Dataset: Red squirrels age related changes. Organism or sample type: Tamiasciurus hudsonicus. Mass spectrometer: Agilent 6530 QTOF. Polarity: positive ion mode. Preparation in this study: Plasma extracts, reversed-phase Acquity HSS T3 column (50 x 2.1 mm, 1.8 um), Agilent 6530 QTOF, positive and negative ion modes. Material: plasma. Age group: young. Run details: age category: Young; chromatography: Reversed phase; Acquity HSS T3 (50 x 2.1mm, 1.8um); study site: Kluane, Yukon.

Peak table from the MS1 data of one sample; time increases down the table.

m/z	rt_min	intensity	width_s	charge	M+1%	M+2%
330.075	15.22	1.7e3	4	-	-	-
195.137	15.23	3.1e3	6	-	-	-
255.155	15.23	2.6e3	5	-	-	-
316.110	15.23	2.3e3	5	-	-	-
153.128	15.23	2.0e3	6	-	-	-
330.079	15.23	1.8e3	6	-	-	-
269.114	15.23	1.8e3	5	-	-	-
533.236	15.28	2.0e3	6	1	31	-
186.987	15.28	2.2e3	5	-	-	-
184.990	15.30	6.6e3	202	-	-	-
142.064	15.32	2.0e3	6	-	-	-
149.004	15.33	3.3e3	206	-	-	-
369.154	15.33	3.1e3	5	1	23	-
344.242	15.33	2.2e3	7	-	-	-
143.962	15.36	6.5e3	5	-	-	-
143.031	15.41	2.1e3	10	-	-	-
140.963	15.42	2.1e3	7	-	-	-
131.935	15.42	1.7e3	6	-	-	-
225.144	15.43	1.7e3	12	-	-	-
255.158	15.45	4.2e3	8	-	-	-
223.132	15.45	2.3e3	5	-	-	-
142.066	15.45	2.1e3	4	-	-	-
183.139	15.46	2.0e3	4	-	-	-
140.994	15.47	2.1e3	8	-	-	-
289.145	15.48	2.1e3	6	-	-	-
139.965	15.51	3.6e3	271	-	-	-
129.984	15.51	2.5e3	20	-	-	-
207.135	15.53	2.3e3	5	-	-	-
143.959	15.53	6.4e3	20	-	-	-
125.039	15.53	1.7e3	24	-	-	-
207.137	15.54	3.4e3	4	-	-	-
158.008	15.54	3.1e3	6	-	-	-
233.152	15.58	2.8e3	7	-	-	-
194.118	15.58	2.5e3	87	-	-	-
143.962	15.60	6.8e3	7	-	-	-
369.204	15.60	2.6e3	5	-	-	-
127.981	15.60	1.8e3	72	-	-	-
347.222	15.61	4.3e3	5	1	26	-
328.249	15.62	5.2e3	5	-	-	-
515.286	15.62	3.0e3	5	1	41	-
